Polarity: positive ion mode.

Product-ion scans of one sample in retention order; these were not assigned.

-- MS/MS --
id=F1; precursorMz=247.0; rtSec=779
# Mass,Abundance
88.8,5.1
106.9,12.8
201.0,4.6
217.7,14.4
218.8,100.0
219.8,6.5
223.1,7.4
227.2,4.5
229.1,4.5
232.2,4.4
235.6,12.6
236.4,41.4
241.7,55.1
247.2,6.6

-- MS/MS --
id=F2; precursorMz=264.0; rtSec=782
# Mass,Abundance
152.0,100.0
192.5,4.7
206.9,2.5
215.0,3.2
218.8,14.2
234.6,15.9
235.8,5.6
245.2,2.4
246.4,5.4
255.9,4.1
257.7,17.6
258.6,5.0
259.6,3.9
264.1,30.3

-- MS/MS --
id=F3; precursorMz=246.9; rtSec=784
# Mass,Abundance
107.0,3.5
174.7,3.6
192.7,4.5
201.1,2.9
215.5,9.9
217.8,9.7
218.7,100.0
228.1,3.7
229.1,2.5
231.8,3.8
234.3,2.9
235.5,7.1
236.5,15.8
241.7,27.4

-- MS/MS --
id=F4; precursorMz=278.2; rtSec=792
# Mass,Abundance
80.2,1.2
151.1,1.6
165.5,4.6
166.1,100.0
167.1,2.3
177.2,1.2
262.6,1.1
278.1,43.7

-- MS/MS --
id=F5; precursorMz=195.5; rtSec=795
# Mass,Abundance
88.9,36.2
107.0,7.6
133.0,44.6
135.1,6.2
136.0,13.2
148.9,9.7
153.9,100.0
171.6,55.5
177.0,19.8
182.7,14.2
183.5,23.0
190.2,7.2
194.0,22.1
195.9,20.8

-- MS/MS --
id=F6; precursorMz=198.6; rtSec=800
# Mass,Abundance
74.1,26.4
99.8,17.5
108.9,18.3
124.9,11.1
143.6,10.5
157.8,100.0
163.1,10.0
175.1,27.0
175.9,10.0
180.1,20.5
181.1,27.8
182.1,12.8
186.0,15.6
198.4,40.3

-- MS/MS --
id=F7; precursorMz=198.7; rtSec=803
# Mass,Abundance
73.1,17.3
74.1,24.3
99.9,17.1
108.8,56.9
155.3,18.2
156.9,17.0
157.9,100.0
162.9,27.4
170.9,17.9
175.7,26.1
180.1,36.1
181.0,36.6
194.7,17.8
198.9,50.3

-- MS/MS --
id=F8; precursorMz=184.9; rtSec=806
# Mass,Abundance
81.2,34.0
107.0,35.1
140.9,66.6
141.8,21.5
142.7,46.3
143.8,100.0
148.9,19.4
158.0,30.6
160.7,60.7
166.6,36.5
173.2,26.3
178.6,39.1
181.4,64.0
184.9,23.6

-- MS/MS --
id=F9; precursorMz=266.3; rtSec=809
# Mass,Abundance
152.1,30.3
153.1,36.7
154.1,5.7
156.0,5.8
167.9,6.9
191.5,5.8
230.8,12.8
237.9,10.0
247.0,9.1
248.1,30.5
249.0,100.0
260.5,7.3
261.5,5.7
266.1,13.3

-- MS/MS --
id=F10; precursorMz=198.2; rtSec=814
# Mass,Abundance
109.2,32.2
144.8,22.9
152.1,27.5
156.1,32.5
156.8,53.4
162.2,27.1
163.0,32.7
169.2,29.7
174.6,45.2
179.2,89.5
180.0,100.0
182.4,36.4
193.9,27.8
198.5,27.9

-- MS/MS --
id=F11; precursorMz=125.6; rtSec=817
# Mass,Abundance
85.0,100.0
85.7,1.9
102.1,2.3
102.7,1.2
107.0,1.4
121.6,3.2
125.8,12.0

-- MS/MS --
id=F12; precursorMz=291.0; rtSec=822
# Mass,Abundance
88.9,8.5
132.9,8.4
150.9,100.0
184.9,5.2
228.8,4.3
244.8,3.9
245.9,5.9
253.4,3.5
262.6,9.8
266.7,3.3
272.9,12.0
278.9,4.9
280.8,3.6
291.3,5.8

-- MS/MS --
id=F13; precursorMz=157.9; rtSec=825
# Mass,Abundance
101.8,7.7
104.8,11.8
106.8,100.0
114.7,4.2
119.6,6.7
124.7,57.9
129.0,8.2
130.0,61.4
140.2,9.9
140.9,33.0
147.8,66.4
154.1,5.6
154.8,5.0
157.9,5.8

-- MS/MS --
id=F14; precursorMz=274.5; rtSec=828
# Mass,Abundance
106.0,4.8
147.1,2.1
256.1,15.5
274.3,100.0

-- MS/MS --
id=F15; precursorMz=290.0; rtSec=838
# Mass,Abundance
86.2,3.3
98.9,2.9
105.8,1.4
117.8,10.0
122.0,14.0
206.7,1.4
228.3,2.0
242.1,74.9
248.6,4.7
250.7,1.9
271.4,14.6
272.3,41.3
284.9,2.8
290.2,100.0

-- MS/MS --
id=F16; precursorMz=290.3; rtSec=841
# Mass,Abundance
88.0,3.1
121.7,8.1
204.1,3.3
210.1,4.6
242.2,100.0
243.1,7.0
248.7,2.9
254.1,3.1
262.1,2.8
270.7,2.5
271.6,8.7
272.2,29.3
277.5,3.6
290.2,51.0

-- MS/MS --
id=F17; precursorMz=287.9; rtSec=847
# Mass,Abundance
105.5,14.9
106.1,39.8
116.2,18.0
172.7,8.5
173.6,11.1
197.7,5.2
225.0,5.9
231.7,6.3
252.3,21.3
263.4,9.9
268.8,15.0
270.0,36.2
270.6,5.1
288.1,100.0

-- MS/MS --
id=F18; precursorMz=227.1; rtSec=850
# Mass,Abundance
107.1,15.3
117.1,14.7
151.0,17.6
156.0,14.6
158.8,20.5
180.2,14.5
182.0,14.9
191.2,26.9
207.8,23.2
209.1,100.0
210.9,17.9
214.6,27.0
220.8,22.2
227.0,34.5

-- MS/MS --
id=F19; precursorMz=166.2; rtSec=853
# Mass,Abundance
80.9,13.3
120.1,17.7
122.2,22.3
125.3,21.7
125.9,40.0
143.5,40.1
147.8,11.7
148.7,23.7
150.1,15.9
151.1,100.0
153.8,14.9
156.5,12.0
158.8,16.1
166.0,56.6

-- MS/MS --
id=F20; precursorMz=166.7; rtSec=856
# Mass,Abundance
81.0,2.0
122.1,1.3
123.9,1.3
125.2,2.3
125.8,100.0
140.9,2.9
141.9,2.9
143.0,7.5
143.7,51.5
150.3,5.4
151.1,12.9
153.9,5.3
161.7,2.3
166.8,54.7

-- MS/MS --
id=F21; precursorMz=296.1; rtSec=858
# Mass,Abundance
123.1,2.6
133.1,3.5
165.0,2.0
190.1,4.5
232.9,4.8
243.0,9.2
260.9,25.9
267.5,2.0
274.2,2.3
277.2,2.9
278.2,32.9
279.1,100.0
286.5,2.3
296.2,2.3

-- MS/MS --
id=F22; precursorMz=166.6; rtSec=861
# Mass,Abundance
94.9,1.1
109.0,2.2
125.0,3.6
125.8,100.0
141.9,3.5
142.8,2.5
143.6,52.6
149.1,3.2
151.2,10.9
151.9,3.2
159.9,1.1
161.0,3.0
164.9,3.1
166.6,41.0

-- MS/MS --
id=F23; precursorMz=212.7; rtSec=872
# Mass,Abundance
148.9,39.3
154.8,24.0
166.3,74.0
168.4,27.0
169.8,80.2
176.9,30.1
184.3,57.3
185.0,29.7
189.7,41.0
194.4,75.1
195.2,80.1
201.2,43.8
207.0,29.0
213.0,100.0

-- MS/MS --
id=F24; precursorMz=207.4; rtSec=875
# Mass,Abundance
86.0,2.4
105.3,13.5
106.2,7.8
121.9,84.3
123.0,100.0
124.0,2.6
146.2,4.9
149.0,11.4
151.0,3.4
163.4,2.2
164.7,2.3
184.7,2.5
189.2,6.2
207.2,6.5

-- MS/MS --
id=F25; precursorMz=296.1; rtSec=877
# Mass,Abundance
122.9,4.4
135.1,4.3
152.8,3.9
170.1,1.9
176.6,2.6
191.0,2.2
228.2,2.5
233.1,9.3
243.1,8.6
261.1,25.6
277.1,5.4
278.2,15.8
279.1,100.0
296.1,5.9

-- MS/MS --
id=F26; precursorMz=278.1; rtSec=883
# Mass,Abundance
151.0,2.9
166.1,100.0
191.1,2.4
243.3,2.9
246.8,1.3
261.1,10.9
267.6,1.8
278.2,42.5

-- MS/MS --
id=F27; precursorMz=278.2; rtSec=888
# Mass,Abundance
151.2,7.2
158.1,2.2
166.1,100.0
167.0,3.4
241.9,1.2
243.1,2.8
261.1,4.1
263.1,1.6
278.1,40.8

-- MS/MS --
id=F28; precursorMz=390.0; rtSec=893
# Mass,Abundance
177.7,29.4
240.0,25.6
267.9,23.5
285.2,21.7
286.3,28.1
287.6,31.0
326.9,20.1
353.1,26.5
353.9,37.1
356.4,19.0
370.5,26.6
371.1,23.2
372.2,58.6
390.3,100.0

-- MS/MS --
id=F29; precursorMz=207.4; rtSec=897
# Mass,Abundance
105.1,12.8
106.2,5.4
119.2,1.3
122.0,100.0
123.1,36.6
124.1,1.1
146.8,1.5
148.8,2.1
155.8,1.1
162.1,1.6
184.7,1.9
189.0,2.8
203.5,1.1

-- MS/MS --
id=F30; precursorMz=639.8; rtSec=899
# Mass,Abundance
363.6,30.7
437.0,48.4
461.0,68.2
487.6,30.7
505.7,41.7
532.0,30.7
533.5,34.3
555.0,27.3
565.5,49.5
593.8,25.2
603.0,78.6
621.3,87.1
622.0,48.7
639.6,100.0

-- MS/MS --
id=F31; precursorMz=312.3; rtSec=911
# Mass,Abundance
95.2,2.2
151.1,2.5
178.9,10.6
182.0,2.8
196.0,3.0
261.0,3.7
276.3,5.1
276.9,8.7
284.8,1.9
287.4,2.1
294.0,100.0
294.9,2.6
302.7,1.9
312.3,3.0

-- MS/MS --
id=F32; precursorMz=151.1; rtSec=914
# Mass,Abundance
88.9,7.1
105.8,6.7
106.9,3.4
109.8,12.7
110.9,2.7
126.8,6.7
127.7,100.0
128.8,5.8
133.1,6.0
134.2,5.9
141.5,2.8
145.8,9.1
149.3,4.1
150.7,67.4

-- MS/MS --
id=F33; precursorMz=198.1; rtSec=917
# Mass,Abundance
135.1,79.4
137.1,24.7
138.8,31.1
150.7,31.3
152.0,42.8
155.1,42.8
163.0,100.0
168.9,22.9
180.2,83.1
181.0,79.1
185.4,39.0
194.2,31.8
197.7,29.3
198.3,28.6

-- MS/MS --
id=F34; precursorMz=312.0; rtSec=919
# Mass,Abundance
96.9,4.0
136.9,3.2
179.0,31.4
196.1,11.2
201.6,6.3
209.7,3.2
215.0,3.7
251.2,2.7
266.0,2.9
275.7,3.1
276.9,9.7
289.4,2.8
294.0,100.0
295.2,7.9

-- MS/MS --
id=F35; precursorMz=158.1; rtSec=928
# Mass,Abundance
46.0,23.0
56.7,2.7
101.3,8.5
102.1,100.0
107.0,13.3
116.0,7.7
124.9,8.1
130.0,16.9
138.0,2.5
140.8,23.6
141.8,14.4
142.7,19.0
147.7,3.5
158.0,5.7

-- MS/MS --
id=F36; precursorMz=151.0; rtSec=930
# Mass,Abundance
81.0,5.1
84.7,5.8
88.9,6.2
94.9,5.8
107.7,3.1
110.0,46.2
126.6,9.1
127.7,90.2
132.7,7.6
133.6,4.6
139.3,11.4
145.5,6.4
146.8,9.2
150.7,100.0

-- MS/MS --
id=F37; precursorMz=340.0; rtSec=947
# Mass,Abundance
221.1,7.6
269.0,7.9
272.4,12.2
273.1,8.8
281.1,15.2
282.0,9.2
294.1,12.6
304.2,8.6
318.5,11.6
321.4,21.0
322.2,23.3
330.0,14.3
333.7,9.0
340.4,100.0

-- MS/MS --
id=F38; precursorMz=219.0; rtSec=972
# Mass,Abundance
133.2,4.1
161.3,3.7
172.0,5.5
174.8,6.9
176.0,5.1
177.1,7.0
189.2,4.8
190.5,14.8
201.0,6.5
203.1,100.0
206.3,9.6
208.4,4.6
217.5,8.7
219.2,26.7

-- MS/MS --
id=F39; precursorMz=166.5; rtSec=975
# Mass,Abundance
68.8,2.2
85.0,1.6
122.0,3.1
124.4,1.6
125.2,5.3
125.8,100.0
142.3,4.3
143.5,43.6
148.0,2.1
151.0,5.5
152.0,2.6
163.1,1.5
164.8,3.9
166.7,73.5

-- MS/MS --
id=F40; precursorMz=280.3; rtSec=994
# Mass,Abundance
120.5,3.6
151.3,5.9
152.1,4.2
156.1,3.3
166.1,92.3
167.1,100.0
168.1,9.2
205.6,10.3
242.1,4.0
245.1,12.3
261.1,4.7
262.5,26.3
263.1,32.1
280.3,36.0

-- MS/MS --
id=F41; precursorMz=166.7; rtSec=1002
# Mass,Abundance
107.1,1.5
124.8,1.2
125.8,100.0
142.6,3.5
143.6,47.9
148.8,1.2
151.2,7.6
161.4,2.2
166.7,68.1

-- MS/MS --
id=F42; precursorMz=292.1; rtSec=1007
# Mass,Abundance
132.9,3.6
139.1,3.2
145.0,4.3
151.0,7.9
155.9,11.2
163.0,10.6
166.0,3.4
170.0,10.4
179.8,8.2
215.0,5.4
222.0,6.1
257.1,22.0
274.1,31.7
275.1,100.0

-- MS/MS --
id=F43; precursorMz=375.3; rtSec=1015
# Mass,Abundance
126.8,1.4
154.8,4.8
178.5,1.3
211.0,15.4
212.0,1.5
302.0,2.6
319.1,36.6
320.2,6.9
358.2,100.0
359.2,10.1
375.0,11.4

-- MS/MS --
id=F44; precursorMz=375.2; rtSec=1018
# Mass,Abundance
127.1,5.3
154.9,1.3
164.9,1.3
211.0,22.0
250.6,1.4
262.7,1.7
272.5,1.8
302.1,1.4
319.1,50.8
320.1,12.6
351.4,1.2
358.2,100.0
359.4,16.6
375.3,23.2

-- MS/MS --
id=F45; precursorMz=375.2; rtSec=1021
# Mass,Abundance
126.9,2.0
155.0,4.6
211.0,14.0
319.1,42.2
320.0,5.2
357.6,7.2
358.2,100.0
359.2,10.6
375.2,9.1

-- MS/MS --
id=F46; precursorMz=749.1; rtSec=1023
# Mass,Abundance
375.1,64.7
406.6,20.8
422.0,20.7
507.4,22.5
544.4,100.0
616.4,26.0
622.9,27.2
648.9,20.3
663.6,24.5
674.3,14.8
680.4,19.6
704.2,29.9
712.3,34.2
731.3,37.5

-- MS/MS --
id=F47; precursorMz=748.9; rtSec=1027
# Mass,Abundance
374.0,51.3
374.6,71.8
375.5,100.0
461.3,50.7
511.8,53.3
544.6,75.2
548.4,43.2
562.4,85.3
618.3,82.4
662.4,82.5
671.7,47.8
704.6,56.8
712.5,67.9
713.2,52.6

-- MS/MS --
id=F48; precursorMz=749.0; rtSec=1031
# Mass,Abundance
233.8,29.4
458.8,17.7
485.0,38.4
545.8,17.5
562.9,16.5
581.1,24.0
669.3,39.9
689.9,26.8
702.2,22.6
704.2,15.3
705.3,38.1
730.0,19.4
731.4,100.0
732.4,31.4

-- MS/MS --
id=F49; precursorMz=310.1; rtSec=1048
# Mass,Abundance
106.9,1.1
135.1,1.3
152.6,1.2
163.0,1.6
169.9,9.5
179.9,2.9
197.9,2.2
223.3,2.3
257.1,1.5
274.1,9.8
275.1,12.1
291.3,5.9
292.0,100.0
293.1,25.3

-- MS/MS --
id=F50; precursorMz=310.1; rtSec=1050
# Mass,Abundance
162.2,1.8
163.0,1.5
164.8,1.4
170.0,7.6
179.2,2.5
180.0,2.6
197.5,2.3
239.0,2.2
256.9,4.4
274.3,12.8
275.1,9.9
291.4,4.8
292.1,100.0
293.1,22.9

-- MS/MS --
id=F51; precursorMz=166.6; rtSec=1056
# Mass,Abundance
81.0,1.8
110.1,1.1
119.6,1.4
125.7,100.0
139.8,1.3
142.1,1.9
142.8,6.2
143.6,24.3
148.8,6.0
150.3,1.3
151.2,2.2
152.1,2.1
161.2,2.0
166.7,71.0

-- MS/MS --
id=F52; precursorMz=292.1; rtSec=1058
# Mass,Abundance
125.8,3.8
131.2,5.1
149.1,5.8
150.9,25.8
151.7,4.4
155.9,11.7
165.9,5.0
194.2,3.8
214.9,4.2
238.8,4.8
257.1,6.6
273.9,10.9
275.1,100.0
292.3,5.5

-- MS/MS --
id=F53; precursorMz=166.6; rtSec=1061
# Mass,Abundance
121.1,1.0
122.5,1.8
125.1,4.1
125.8,98.5
139.0,1.1
142.6,4.2
143.6,44.2
148.5,3.0
151.1,8.3
152.2,1.7
153.8,2.5
166.7,100.0

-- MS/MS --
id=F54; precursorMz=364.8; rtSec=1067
# Mass,Abundance
156.9,60.0
177.8,38.9
220.7,77.8
225.1,45.2
234.4,34.8
238.7,36.0
243.5,71.9
276.6,43.1
292.1,100.0
320.1,37.7
320.9,51.2
340.5,39.6
345.9,81.8
347.1,99.5

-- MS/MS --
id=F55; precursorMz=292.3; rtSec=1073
# Mass,Abundance
98.2,1.4
106.9,1.5
138.1,1.3
149.1,1.8
156.0,11.7
165.8,9.4
182.7,1.4
191.1,1.6
194.3,1.5
208.1,2.6
246.9,1.8
257.0,6.3
274.3,12.3
275.1,100.0

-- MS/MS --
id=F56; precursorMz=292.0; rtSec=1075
# Mass,Abundance
137.9,2.1
139.0,5.0
149.2,6.8
150.8,3.9
155.9,11.5
158.9,1.9
165.9,11.6
193.8,2.4
208.0,2.9
247.0,1.9
257.0,4.5
274.2,11.8
275.1,100.0
286.7,1.3

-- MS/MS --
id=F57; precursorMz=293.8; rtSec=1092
# Mass,Abundance
135.1,13.7
161.1,13.2
169.8,12.3
187.4,16.6
201.1,13.9
225.5,13.5
230.7,24.5
241.0,24.5
247.2,30.7
259.1,36.5
275.2,55.4
276.2,100.0
277.0,92.4
294.2,14.1

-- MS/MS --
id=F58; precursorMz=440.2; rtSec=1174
# Mass,Abundance
166.1,13.8
255.2,11.7
369.5,7.3
392.5,4.0
395.2,5.4
421.8,11.9
423.2,100.0

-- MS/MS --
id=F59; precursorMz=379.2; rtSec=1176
# Mass,Abundance
132.9,29.4
140.6,7.5
176.7,11.5
184.8,8.3
194.9,6.3
220.6,6.5
226.1,4.2
228.4,3.4
229.0,15.6
238.9,100.0
251.0,4.7
272.9,31.3
335.1,7.1
347.6,2.6

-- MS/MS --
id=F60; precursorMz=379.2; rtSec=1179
# Mass,Abundance
132.9,34.0
140.0,2.0
140.7,11.4
150.8,6.5
176.9,11.2
184.9,8.2
220.8,6.7
225.8,8.8
227.1,2.1
228.8,23.9
238.9,100.0
272.9,37.7
291.0,4.1
334.8,9.9
